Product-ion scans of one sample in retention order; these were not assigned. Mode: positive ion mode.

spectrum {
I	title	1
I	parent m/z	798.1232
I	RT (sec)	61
160.0751 : 100; 161.0775 : 20; 177.1032 : 9; 622.0429 : 14
}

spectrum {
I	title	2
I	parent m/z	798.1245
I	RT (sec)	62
160.0758 : 100; 161.0773 : 18; 177.1010 : 27; 622.0273 : 20; 644.0065 : 9
}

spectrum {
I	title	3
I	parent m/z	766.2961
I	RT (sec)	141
138.0511 : 15; 141.0499 : 9; 168.0647 : 13; 173.0815 : 14; 181.0620 : 17;
186.0753 : 22; 204.0876 : 100; 217.0817 : 60; 218.0635 : 15; 219.0832 : 6;
222.0925 : 6; 314.1221 : 7; 329.0788 : 6; 347.1464 : 7; 350.1483 : 7;
363.1337 : 6; 364.1261 : 8; 366.1327 : 13; 379.1270 : 7; 559.2396 : 21;
560.2328 : 7; 567.2065 : 6
}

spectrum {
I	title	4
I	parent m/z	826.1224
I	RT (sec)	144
79.8683 : 5; 127.0568 : 4; 168.0587 : 6; 181.0682 : 6; 188.0720 : 28;
189.0759 : 13; 204.0853 : 5; 205.0721 : 6; 205.0943 : 15; 206.1066 : 4;
209.0884 : 9; 305.1342 : 7; 621.8836 : 5; 622.0255 : 100; 623.0193 : 14;
670.1025 : 6
}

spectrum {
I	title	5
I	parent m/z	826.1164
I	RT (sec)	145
146.0614 : 5; 188.0690 : 54; 189.0729 : 9; 190.0777 : 5; 203.0568 : 5;
205.0949 : 25; 249.1215 : 4; 403.1539 : 4; 622.0345 : 100; 623.0085 : 9
}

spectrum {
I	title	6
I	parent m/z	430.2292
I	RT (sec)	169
147.1127 : 8; 162.0549 : 100; 163.0559 : 6; 173.1333 : 4; 175.1198 : 5;
190.0509 : 44; 191.0513 : 10; 199.1852 : 7; 208.0592 : 83; 208.1007 : 4;
209.0622 : 6; 217.0645 : 4; 282.0272 : 5
}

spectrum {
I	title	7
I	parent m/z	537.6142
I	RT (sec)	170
162.0543 : 92; 163.0565 : 10; 187.1408 : 5; 190.0492 : 60; 208.0587 : 100;
209.0644 : 10; 264.0276 : 5; 282.0294 : 15; 294.1901 : 5; 329.1624 : 5;
453.0598 : 81; 454.0113 : 4; 454.0626 : 24; 455.0707 : 5; 471.0653 : 11;
472.0699 : 4
}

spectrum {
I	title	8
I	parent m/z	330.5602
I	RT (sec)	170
84.0786 : 7; 130.0873 : 13; 144.0402 : 8; 162.0547 : 100; 163.0566 : 6;
190.0505 : 13; 208.0604 : 9; 220.0331 : 6; 224.0247 : 6; 238.0382 : 8;
246.0061 : 15; 254.0310 : 7; 256.0484 : 17; 264.0160 : 14; 268.1915 : 14;
282.0259 : 63; 283.0289 : 4; 300.0387 : 6
}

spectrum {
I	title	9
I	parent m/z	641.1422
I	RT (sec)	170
162.0553 : 15; 190.0478 : 19; 208.0600 : 100; 209.0626 : 15; 230.0416 : 43;
453.0610 : 43; 454.0637 : 8; 471.0656 : 11
}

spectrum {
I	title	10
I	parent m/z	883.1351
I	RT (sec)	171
162.0536 : 8; 190.0505 : 5; 208.0606 : 18; 378.0406 : 4; 396.0380 : 7;
397.0406 : 7; 423.0296 : 5; 424.0360 : 16; 467.0401 : 6; 468.0214 : 25;
469.0305 : 100; 470.0305 : 26; 471.0308 : 7
}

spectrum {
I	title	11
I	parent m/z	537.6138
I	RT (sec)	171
162.0538 : 50; 163.0611 : 4; 190.0486 : 42; 191.0526 : 7; 208.0278 : 4;
208.0601 : 100; 209.0611 : 12; 282.0257 : 12; 283.0306 : 5; 440.2554 : 6;
453.0582 : 67; 454.0626 : 15; 471.0676 : 17
}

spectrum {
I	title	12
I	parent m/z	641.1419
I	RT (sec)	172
162.0549 : 21; 163.0581 : 5; 190.0493 : 27; 208.0595 : 100; 209.0648 : 14;
230.0407 : 45; 453.0597 : 50; 454.0610 : 14; 471.0707 : 17
}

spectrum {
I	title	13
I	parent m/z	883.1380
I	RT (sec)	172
208.0588 : 20; 392.0054 : 4; 396.0397 : 7; 397.0406 : 6; 424.0383 : 20;
425.0392 : 5; 467.0297 : 5; 468.0274 : 36; 469.0307 : 100; 470.0331 : 24;
471.0350 : 9
}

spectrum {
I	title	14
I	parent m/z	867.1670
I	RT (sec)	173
123.0793 : 5; 136.0781 : 6; 162.0545 : 10; 168.0446 : 7; 168.0653 : 5;
181.1107 : 5; 190.0491 : 7; 191.0126 : 5; 208.0607 : 24; 209.0619 : 5;
300.0436 : 7; 435.1915 : 6; 453.0624 : 100; 453.7144 : 6; 454.0707 : 16;
455.0728 : 10; 471.0766 : 21; 472.0667 : 7; 492.3092 : 5; 494.2848 : 7;
622.0263 : 5; 661.1479 : 5
}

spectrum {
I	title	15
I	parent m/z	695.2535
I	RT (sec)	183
147.1160 : 6; 187.1075 : 8; 204.0766 : 7; 231.0997 : 5; 259.1384 : 6;
277.0184 : 5; 293.0845 : 5; 315.1636 : 5; 319.1249 : 5; 330.1187 : 42;
331.1218 : 14; 332.1209 : 5; 348.1302 : 100; 349.0674 : 5; 349.1381 : 23;
359.1682 : 5; 395.1589 : 5; 440.2685 : 5; 472.2206 : 5; 578.7148 : 5;
622.0228 : 5; 693.2868 : 7
}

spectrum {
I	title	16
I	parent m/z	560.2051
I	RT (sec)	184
116.0704 : 9; 136.0726 : 9; 156.0676 : 10; 201.0545 : 100; 202.0569 : 14;
213.0927 : 8; 249.1218 : 9; 256.0617 : 43; 265.0859 : 10; 291.0718 : 14;
296.1064 : 15; 297.1075 : 15; 298.1128 : 20; 323.0402 : 9; 323.0909 : 90;
324.0920 : 34; 351.0919 : 8; 422.1639 : 58; 423.1617 : 28; 439.1835 : 84;
440.1824 : 14; 541.2682 : 8
}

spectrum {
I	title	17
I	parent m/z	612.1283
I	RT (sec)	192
146.0595 : 7; 174.0493 : 4; 192.0654 : 8; 230.0112 : 14; 248.0222 : 26;
266.0329 : 100; 267.0356 : 11; 284.0439 : 16; 421.0699 : 93; 422.0724 : 22;
439.0841 : 19; 440.0830 : 6
}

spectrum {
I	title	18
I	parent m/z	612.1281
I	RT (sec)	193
146.0605 : 14; 173.1290 : 4; 174.0576 : 5; 192.0619 : 8; 214.0486 : 4;
230.0147 : 15; 248.0214 : 19; 266.0342 : 100; 267.0361 : 14; 267.0993 : 4;
284.0466 : 9; 421.0686 : 69; 422.0695 : 17; 439.0817 : 11
}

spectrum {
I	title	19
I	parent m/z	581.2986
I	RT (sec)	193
146.0589 : 22; 171.1062 : 15; 183.1513 : 16; 192.0661 : 39; 201.1216 : 11;
202.0819 : 75; 203.0794 : 12; 214.0438 : 19; 244.1252 : 12; 245.1284 : 15;
253.1283 : 14; 268.1309 : 11; 273.1171 : 100; 274.1166 : 24; 329.1786 : 11;
375.1387 : 14; 375.1711 : 19; 391.1786 : 17; 392.1882 : 12; 420.1857 : 11;
457.2684 : 16; 458.2747 : 13
}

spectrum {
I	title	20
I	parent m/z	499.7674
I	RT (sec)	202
147.0771 : 29; 156.0785 : 11; 171.1127 : 16; 175.0726 : 12; 175.1202 : 13;
183.1483 : 14; 185.0883 : 50; 211.1445 : 11; 213.0873 : 100; 267.1175 : 14;
271.1554 : 10; 272.1508 : 14; 279.1099 : 11; 293.1376 : 11; 300.1283 : 10;
306.6919 : 14; 309.1494 : 10; 339.2023 : 26; 402.2405 : 13; 412.7299 : 12;
496.2962 : 11; 497.3029 : 14
}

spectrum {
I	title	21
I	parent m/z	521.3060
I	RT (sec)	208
86.0951 : 14; 157.0971 : 22; 157.1320 : 50; 169.1325 : 48; 170.1349 : 11;
175.1180 : 15; 185.0912 : 33; 185.1281 : 100; 186.1298 : 10; 197.1264 : 18;
217.0812 : 7; 246.1545 : 12; 254.1532 : 10; 266.1486 : 15; 272.1618 : 29;
284.1585 : 9; 295.1623 : 10; 360.1969 : 30; 385.7320 : 17; 386.2279 : 13;
429.2430 : 8; 473.2869 : 23
}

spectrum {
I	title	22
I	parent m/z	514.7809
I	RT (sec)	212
136.0760 : 12; 143.1193 : 15; 144.1015 : 21; 146.0826 : 28; 166.0848 : 12;
182.0836 : 11; 185.1246 : 10; 197.1315 : 19; 206.1043 : 20; 229.1553 : 18;
235.1001 : 11; 249.1204 : 12; 259.1649 : 78; 281.1485 : 11; 285.1585 : 12;
287.1588 : 100; 288.1554 : 13; 400.2408 : 29; 425.2387 : 12; 458.2281 : 12;
468.2774 : 16; 512.2452 : 14
}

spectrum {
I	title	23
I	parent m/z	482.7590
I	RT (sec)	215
156.0789 : 4; 157.0957 : 5; 173.1233 : 4; 175.1203 : 12; 176.0946 : 7;
187.1439 : 100; 188.1457 : 8; 213.0853 : 9; 215.1128 : 6; 215.1386 : 64;
216.1418 : 8; 294.1774 : 5; 328.2267 : 5; 425.2158 : 26; 463.1839 : 4
}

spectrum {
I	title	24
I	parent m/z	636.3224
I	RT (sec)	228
116.0699 : 28; 120.0801 : 14; 187.1435 : 16; 200.0910 : 18; 215.1417 : 14;
218.1024 : 18; 221.1265 : 10; 236.1120 : 48; 251.1398 : 14; 263.1391 : 100;
265.1525 : 24; 269.1477 : 11; 279.1354 : 28; 293.1461 : 19; 295.1654 : 42;
313.1750 : 36; 323.1585 : 30; 331.1843 : 35; 341.1679 : 33; 346.1970 : 20;
349.1950 : 15; 359.1745 : 19
}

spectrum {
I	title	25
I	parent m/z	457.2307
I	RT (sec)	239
98.0612 : 6; 107.0486 : 23; 120.0803 : 4; 125.0571 : 6; 126.0900 : 19;
136.0392 : 6; 143.1148 : 16; 144.1012 : 26; 206.1159 : 100; 207.1205 : 13;
292.1479 : 11; 309.1821 : 23; 310.1842 : 4
}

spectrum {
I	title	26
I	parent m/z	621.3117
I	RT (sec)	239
116.0715 : 7; 120.0792 : 11; 218.1018 : 36; 235.1036 : 9; 245.1104 : 7;
263.1386 : 25; 290.9272 : 8; 313.1718 : 16; 331.1859 : 40; 331.9529 : 7;
332.1853 : 8; 351.9646 : 7; 359.1810 : 9; 393.9680 : 20; 413.9747 : 17;
415.9735 : 14; 455.9823 : 15; 475.9915 : 16; 477.9879 : 33; 478.9900 : 8;
540.0029 : 100; 558.0144 : 33
}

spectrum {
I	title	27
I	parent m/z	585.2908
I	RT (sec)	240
120.0802 : 8; 122.0589 : 9; 126.0484 : 7; 136.0725 : 7; 138.0547 : 15;
144.1017 : 4; 157.1294 : 5; 159.0962 : 4; 166.0492 : 100; 167.0519 : 12;
211.0744 : 4; 277.1437 : 6; 295.1605 : 27; 296.1622 : 4; 323.1552 : 11;
558.0272 : 6; 585.2920 : 16
}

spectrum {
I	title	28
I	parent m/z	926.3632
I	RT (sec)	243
337.2519 : 11; 460.2504 : 6; 462.2673 : 100; 463.2675 : 31; 464.2665 : 8;
478.2616 : 16; 479.2592 : 5; 480.2770 : 66; 481.2834 : 21; 482.2745 : 5;
496.2723 : 9; 498.2882 : 64; 499.2914 : 17; 500.2857 : 6; 596.2496 : 5
}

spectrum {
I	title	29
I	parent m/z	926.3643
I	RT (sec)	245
337.2511 : 15; 462.2654 : 100; 463.2692 : 31; 464.2672 : 5; 480.2749 : 72;
481.2761 : 24; 482.2740 : 5; 498.2868 : 54; 499.2894 : 23; 516.2940 : 5;
596.2504 : 5
}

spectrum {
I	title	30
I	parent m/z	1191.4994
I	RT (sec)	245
462.2686 : 37; 463.2712 : 12; 480.2787 : 48; 481.2818 : 15; 482.2847 : 12;
498.2863 : 100; 499.2894 : 23; 500.2922 : 9; 516.2985 : 22; 517.3090 : 6;
596.2465 : 5; 1012.5815 : 6; 1013.5610 : 14; 1014.5927 : 6; 1031.5874 : 16;
1032.5869 : 15; 1093.5371 : 12; 1094.5276 : 8; 1111.5471 : 24; 1112.5569 : 12;
1113.5480 : 8; 1191.5026 : 9
}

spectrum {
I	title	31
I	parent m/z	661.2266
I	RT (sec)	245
143.1238 : 9; 148.0762 : 5; 173.0581 : 10; 194.0757 : 6; 198.1175 : 5;
209.1295 : 5; 210.0727 : 5; 215.1254 : 7; 219.0422 : 5; 219.1334 : 5;
227.1354 : 8; 267.1006 : 31; 295.0595 : 16; 295.0938 : 100; 296.0999 : 26;
311.1606 : 5; 313.1104 : 8; 338.0753 : 5; 355.1602 : 6; 462.2626 : 16;
463.2772 : 7; 468.2639 : 5
}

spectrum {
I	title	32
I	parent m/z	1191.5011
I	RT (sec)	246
462.2669 : 30; 463.2625 : 6; 480.2754 : 47; 481.2800 : 10; 498.2892 : 100;
499.2923 : 17; 500.2863 : 6; 516.3009 : 20; 517.2938 : 9; 578.2463 : 5;
596.2614 : 6; 995.5655 : 5; 996.5831 : 8; 1013.5783 : 19; 1014.5857 : 12;
1031.5875 : 12; 1032.5959 : 8; 1093.5115 : 7; 1094.5338 : 10; 1111.5289 : 20;
1112.5509 : 13; 1113.5590 : 10
}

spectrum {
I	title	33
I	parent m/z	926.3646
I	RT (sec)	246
130.0657 : 7; 160.0976 : 7; 175.1146 : 9; 185.1214 : 7; 208.0650 : 9;
213.1431 : 7; 263.1396 : 9; 337.2187 : 8; 337.2531 : 13; 351.1144 : 7;
462.1826 : 7; 462.2648 : 100; 463.2667 : 31; 464.2671 : 16; 465.2484 : 9;
480.2706 : 56; 481.2883 : 12; 498.2818 : 33; 499.2931 : 21; 538.1868 : 8;
613.2824 : 7; 662.3980 : 7
}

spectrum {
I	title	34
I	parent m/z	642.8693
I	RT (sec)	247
136.0758 : 29; 171.1139 : 29; 184.1052 : 41; 187.1404 : 18; 195.0776 : 22;
212.1000 : 93; 272.1685 : 30; 277.1291 : 18; 278.1073 : 19; 279.0978 : 23;
295.1389 : 77; 296.1244 : 26; 313.1519 : 39; 313.1955 : 19; 390.2079 : 44;
391.2094 : 21; 408.2229 : 100; 409.2132 : 56; 426.2274 : 41; 462.2677 : 21;
542.2455 : 20; 589.2893 : 24
}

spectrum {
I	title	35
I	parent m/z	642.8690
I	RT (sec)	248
136.0749 : 41; 184.1100 : 43; 187.1398 : 25; 195.0714 : 23; 212.1001 : 69;
215.1376 : 15; 251.1071 : 22; 255.1438 : 20; 278.1135 : 13; 279.0972 : 15;
295.1390 : 100; 296.1319 : 17; 312.1934 : 19; 313.1479 : 23; 390.2120 : 17;
391.2181 : 15; 408.2195 : 70; 409.2100 : 26; 426.2265 : 31; 462.2606 : 23;
542.2433 : 17; 589.2928 : 29
}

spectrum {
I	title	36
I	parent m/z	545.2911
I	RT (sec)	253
95.0505 : 8; 116.0691 : 8; 130.0482 : 31; 135.1142 : 12; 136.0771 : 10;
144.0963 : 8; 156.0761 : 8; 178.0792 : 8; 203.1393 : 9; 215.1366 : 10;
227.1751 : 10; 229.1521 : 15; 263.1348 : 9; 278.1068 : 8; 291.1651 : 9;
294.1565 : 8; 319.1625 : 12; 319.2088 : 8; 432.2478 : 11; 462.2548 : 12;
543.2701 : 43; 545.2877 : 100
}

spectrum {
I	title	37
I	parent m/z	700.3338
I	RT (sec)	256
171.1058 : 8; 180.1047 : 26; 271.1408 : 10; 285.1596 : 7; 301.1555 : 8;
325.1520 : 7; 358.1828 : 7; 408.1549 : 17; 409.1612 : 10; 410.1637 : 10;
450.1696 : 100; 451.1768 : 91; 452.1723 : 23; 462.2667 : 10; 573.2346 : 32;
574.2380 : 31; 575.2535 : 53; 576.2603 : 26; 577.2556 : 10; 578.2725 : 8;
698.3206 : 71; 700.3386 : 72
}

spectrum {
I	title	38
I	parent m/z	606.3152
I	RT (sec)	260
166.0866 : 13; 171.1012 : 12; 204.0882 : 11; 206.1156 : 100; 220.1342 : 20;
222.1137 : 12; 235.0813 : 11; 277.1899 : 93; 278.1907 : 17; 299.1343 : 17;
359.1564 : 65; 360.1590 : 11; 424.2587 : 54; 425.2636 : 15; 440.2516 : 26;
441.2444 : 16; 442.2699 : 51; 443.2539 : 15; 459.2617 : 13; 466.2313 : 56;
467.2375 : 13; 468.2443 : 23
}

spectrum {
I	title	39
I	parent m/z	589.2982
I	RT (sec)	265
107.0487 : 9; 136.0783 : 12; 149.0581 : 10; 156.0736 : 10; 180.0984 : 10;
184.0851 : 10; 196.1080 : 8; 206.1165 : 100; 207.1173 : 27; 214.0609 : 9;
220.1344 : 9; 221.1257 : 10; 263.1364 : 11; 277.1884 : 79; 278.1956 : 18;
297.1071 : 10; 297.1599 : 10; 421.2291 : 26; 424.2576 : 50; 425.2610 : 27;
442.2679 : 61; 443.2791 : 15
}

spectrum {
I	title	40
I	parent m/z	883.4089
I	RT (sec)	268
116.0678 : 4; 267.1678 : 10; 293.1557 : 5; 315.1278 : 12; 323.0870 : 51;
324.0945 : 17; 325.0956 : 6; 413.2613 : 4; 421.1693 : 4; 422.1613 : 5;
439.1835 : 26; 440.1815 : 5; 493.2060 : 7; 589.2571 : 18; 590.2800 : 6;
617.2488 : 100; 618.2498 : 37; 619.2646 : 15; 883.4105 : 9
}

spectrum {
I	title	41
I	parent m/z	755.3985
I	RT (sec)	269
193.0818 : 5; 193.1189 : 5; 195.1332 : 7; 197.1382 : 6; 211.1491 : 7;
245.1532 : 8; 253.1511 : 5; 261.1201 : 5; 279.1342 : 5; 312.1970 : 5;
317.2203 : 6; 335.2355 : 10; 343.2628 : 6; 353.2454 : 72; 354.2489 : 37;
355.2565 : 6; 371.2552 : 100; 372.2611 : 17; 373.2612 : 7; 387.1787 : 5;
389.2688 : 27; 390.2692 : 7
}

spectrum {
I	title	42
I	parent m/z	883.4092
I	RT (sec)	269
250.1430 : 10; 267.1683 : 16; 291.0571 : 6; 315.1346 : 26; 323.0899 : 69;
324.0912 : 17; 355.1942 : 6; 415.3279 : 6; 421.1734 : 7; 422.1630 : 11;
423.1641 : 6; 439.1832 : 47; 440.1909 : 13; 472.2425 : 9; 493.1918 : 10;
589.2516 : 24; 590.2547 : 11; 615.2313 : 13; 617.1765 : 7; 617.2471 : 100;
618.2550 : 31; 619.2192 : 10
}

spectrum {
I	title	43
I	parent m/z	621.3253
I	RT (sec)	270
250.1071 : 15; 299.1411 : 11; 331.9501 : 12; 363.1872 : 10; 373.1745 : 49;
374.1776 : 23; 393.9719 : 18; 413.9742 : 14; 415.9683 : 22; 421.2295 : 8;
455.9857 : 20; 457.9755 : 9; 464.2124 : 9; 465.2242 : 25; 466.2315 : 36;
467.2326 : 9; 475.9918 : 20; 477.9873 : 37; 499.2626 : 12; 540.0029 : 100;
540.9974 : 12; 558.0150 : 42
}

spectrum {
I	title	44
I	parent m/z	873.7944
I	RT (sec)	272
126.0553 : 16; 175.1171 : 10; 185.1659 : 17; 186.0651 : 9; 204.0848 : 100;
213.1599 : 19; 221.1117 : 9; 261.1257 : 10; 276.1646 : 9; 326.2339 : 21;
372.1515 : 7; 407.2869 : 7; 418.2675 : 11; 439.3227 : 32; 453.3289 : 8;
525.4278 : 7; 552.4363 : 8; 553.3943 : 9; 591.3163 : 18; 592.3386 : 9;
851.4424 : 27; 852.4425 : 15
}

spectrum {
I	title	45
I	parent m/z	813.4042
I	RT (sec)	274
171.1488 : 6; 219.1446 : 7; 220.1311 : 38; 221.1329 : 10; 237.1578 : 100;
238.1627 : 9; 412.1823 : 4; 429.1931 : 6; 430.1873 : 6; 462.2615 : 7;
577.2548 : 19; 578.2517 : 9; 591.3322 : 4; 593.3248 : 6; 594.3410 : 6;
647.3499 : 6; 648.3404 : 10; 649.3517 : 4; 673.3688 : 6; 795.3832 : 4;
813.3986 : 43
}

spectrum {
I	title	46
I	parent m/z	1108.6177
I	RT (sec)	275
265.1497 : 11; 267.1663 : 6; 591.3141 : 81; 592.2686 : 4; 592.3184 : 45;
593.3330 : 100; 594.3298 : 35; 595.3278 : 11; 799.3495 : 5
}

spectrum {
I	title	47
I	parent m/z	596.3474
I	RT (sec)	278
343.1632 : 41; 344.1692 : 100; 345.1755 : 60; 346.1780 : 14; 468.2459 : 14;
469.2509 : 16; 470.2620 : 52; 471.2651 : 12; 593.3268 : 14; 594.3337 : 12;
596.3483 : 7
}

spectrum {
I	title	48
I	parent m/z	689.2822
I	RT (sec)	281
166.0782 : 5; 180.1011 : 45; 181.1020 : 6; 263.1330 : 6; 267.1654 : 5;
299.1364 : 100; 300.1393 : 17; 301.1428 : 6; 303.1674 : 33; 304.1769 : 10;
305.1862 : 6; 397.1068 : 25; 464.1804 : 4; 464.2160 : 5; 589.2953 : 7;
591.3111 : 5
}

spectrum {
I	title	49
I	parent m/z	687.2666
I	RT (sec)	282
86.0942 : 5; 116.0704 : 6; 177.0513 : 6; 180.1000 : 48; 240.0974 : 6;
257.1111 : 5; 267.1636 : 6; 299.1360 : 100; 300.1443 : 9; 301.1413 : 7;
303.1674 : 35; 304.1654 : 10; 305.1849 : 8; 311.1749 : 7; 351.0860 : 8;
356.2576 : 5; 395.2528 : 6; 397.1023 : 17; 406.2159 : 5; 423.2423 : 7;
527.1935 : 7; 591.3117 : 7
}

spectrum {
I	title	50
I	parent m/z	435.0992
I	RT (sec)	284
91.0532 : 5; 93.0670 : 5; 107.0844 : 8; 109.1029 : 6; 124.0384 : 8;
133.1017 : 5; 146.0551 : 5; 147.1152 : 6; 149.0951 : 7; 161.0952 : 7;
162.0523 : 5; 170.0981 : 12; 171.1134 : 5; 179.0335 : 18; 188.0392 : 7;
193.1373 : 5; 210.1262 : 5; 216.1006 : 14; 228.0466 : 94; 229.0536 : 100;
230.0545 : 26; 231.0443 : 10
}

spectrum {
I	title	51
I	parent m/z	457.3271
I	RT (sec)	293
105.0632 : 8; 120.0799 : 12; 121.1025 : 11; 133.0994 : 12; 137.0618 : 10;
144.0820 : 11; 145.0980 : 13; 149.0971 : 100; 150.0958 : 19; 171.1163 : 9;
173.1320 : 13; 174.1072 : 8; 175.1163 : 8; 184.1102 : 9; 186.0998 : 9;
189.1215 : 12; 202.0920 : 9; 215.1364 : 10; 228.0426 : 12; 243.1406 : 8;
299.0901 : 8; 309.0864 : 8
}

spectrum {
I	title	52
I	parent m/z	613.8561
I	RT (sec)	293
180.1006 : 90; 217.0545 : 12; 229.1525 : 14; 232.1379 : 16; 245.0737 : 62;
246.0854 : 14; 246.1134 : 11; 290.1393 : 10; 303.1720 : 13; 305.1556 : 10;
305.1843 : 21; 316.1144 : 100; 317.1099 : 13; 345.2224 : 15; 346.2344 : 15;
359.1916 : 22; 387.1898 : 29; 401.1933 : 11; 429.1925 : 33; 430.1975 : 10;
528.2589 : 13; 612.3137 : 24
}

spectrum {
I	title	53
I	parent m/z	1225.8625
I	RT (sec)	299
355.2608 : 10; 373.2708 : 31; 374.2747 : 9; 391.2812 : 27; 392.2853 : 7;
409.2921 : 15; 817.5776 : 100; 818.5819 : 50; 819.5838 : 14
}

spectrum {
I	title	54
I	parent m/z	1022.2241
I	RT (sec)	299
355.2605 : 33; 356.2644 : 10; 373.2713 : 100; 374.2751 : 29; 375.2794 : 5;
391.2820 : 65; 392.2837 : 16; 409.2925 : 24; 410.2964 : 6; 817.5785 : 65;
818.5828 : 34; 819.5838 : 11
}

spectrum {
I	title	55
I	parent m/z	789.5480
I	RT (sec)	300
199.1775 : 6; 253.1973 : 5; 279.2330 : 5; 299.1979 : 8; 327.2286 : 100;
328.2374 : 19; 337.2566 : 5; 345.1931 : 6; 345.2398 : 53; 346.2445 : 16;
355.2570 : 17; 356.2676 : 5; 357.2762 : 4; 359.2637 : 11; 363.2494 : 8;
373.2714 : 23; 374.2712 : 11; 377.2764 : 14; 378.1980 : 6; 379.2414 : 6;
383.2792 : 10; 427.2647 : 4
}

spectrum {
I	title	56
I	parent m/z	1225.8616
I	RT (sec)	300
355.2610 : 8; 373.2708 : 26; 374.2752 : 8; 391.2811 : 21; 392.2840 : 5;
409.2919 : 10; 817.5777 : 100; 818.5810 : 52; 819.5837 : 13
}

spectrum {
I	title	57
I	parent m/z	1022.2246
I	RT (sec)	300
355.2601 : 35; 356.2660 : 8; 373.2707 : 100; 374.2726 : 26; 391.2805 : 57;
392.2865 : 14; 409.2916 : 19; 410.2952 : 6; 817.5769 : 54; 818.5797 : 28;
819.5836 : 8
}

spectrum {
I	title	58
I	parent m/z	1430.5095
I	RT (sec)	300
373.2699 : 8; 391.2812 : 9; 817.5784 : 100; 818.5815 : 52; 819.5870 : 20;
1225.8682 : 7
}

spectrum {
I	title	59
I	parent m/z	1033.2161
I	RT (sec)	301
355.2611 : 23; 356.2590 : 10; 373.2708 : 100; 374.2726 : 34; 375.2845 : 5;
391.2817 : 43; 392.2883 : 14; 409.2931 : 17; 410.2990 : 7; 426.2845 : 8;
426.3178 : 18; 427.3177 : 8; 431.2743 : 63; 432.2766 : 21; 433.2613 : 6;
623.2806 : 6; 817.5729 : 40; 818.5750 : 18; 819.5842 : 9; 839.5594 : 57;
840.5532 : 18; 841.5630 : 6
}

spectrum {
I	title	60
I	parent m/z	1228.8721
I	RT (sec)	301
355.2600 : 32; 356.2642 : 11; 373.2707 : 100; 374.2741 : 30; 375.2779 : 5;
391.2805 : 37; 392.2850 : 13; 409.2927 : 10; 817.5775 : 27; 818.5824 : 15;
819.5826 : 5
}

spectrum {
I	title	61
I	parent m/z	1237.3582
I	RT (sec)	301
355.2594 : 10; 373.2702 : 40; 374.2704 : 14; 375.2781 : 6; 391.2799 : 30;
407.2052 : 6; 407.2760 : 9; 409.2990 : 11; 410.2924 : 6; 421.2481 : 5;
426.3180 : 44; 427.3239 : 9; 431.2723 : 19; 432.2802 : 5; 799.5659 : 8;
817.5848 : 100; 818.5878 : 30; 819.5978 : 14; 839.5673 : 59; 840.5719 : 38;
841.5617 : 6; 841.6021 : 8
}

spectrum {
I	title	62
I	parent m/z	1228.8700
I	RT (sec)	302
355.2603 : 32; 356.2621 : 10; 373.2700 : 100; 374.2735 : 28; 375.2796 : 4;
391.2810 : 35; 392.2839 : 10; 409.2935 : 8; 817.5774 : 16; 818.5797 : 10
}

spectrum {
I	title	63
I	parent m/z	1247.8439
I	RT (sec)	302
373.2724 : 13; 392.2856 : 4; 426.3277 : 9; 427.3267 : 5; 429.2609 : 10;
431.2767 : 100; 432.2724 : 29; 433.2796 : 6; 839.5663 : 21; 840.5513 : 13
}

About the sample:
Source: Mus musculus
MS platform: maXis
Preparation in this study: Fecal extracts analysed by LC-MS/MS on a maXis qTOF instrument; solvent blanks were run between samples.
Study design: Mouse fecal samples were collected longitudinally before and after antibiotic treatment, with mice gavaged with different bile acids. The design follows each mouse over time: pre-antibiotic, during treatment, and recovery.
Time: before antibiotics
Material: feces
Method: maXis qTOF, LC-MS/MS
Treatment: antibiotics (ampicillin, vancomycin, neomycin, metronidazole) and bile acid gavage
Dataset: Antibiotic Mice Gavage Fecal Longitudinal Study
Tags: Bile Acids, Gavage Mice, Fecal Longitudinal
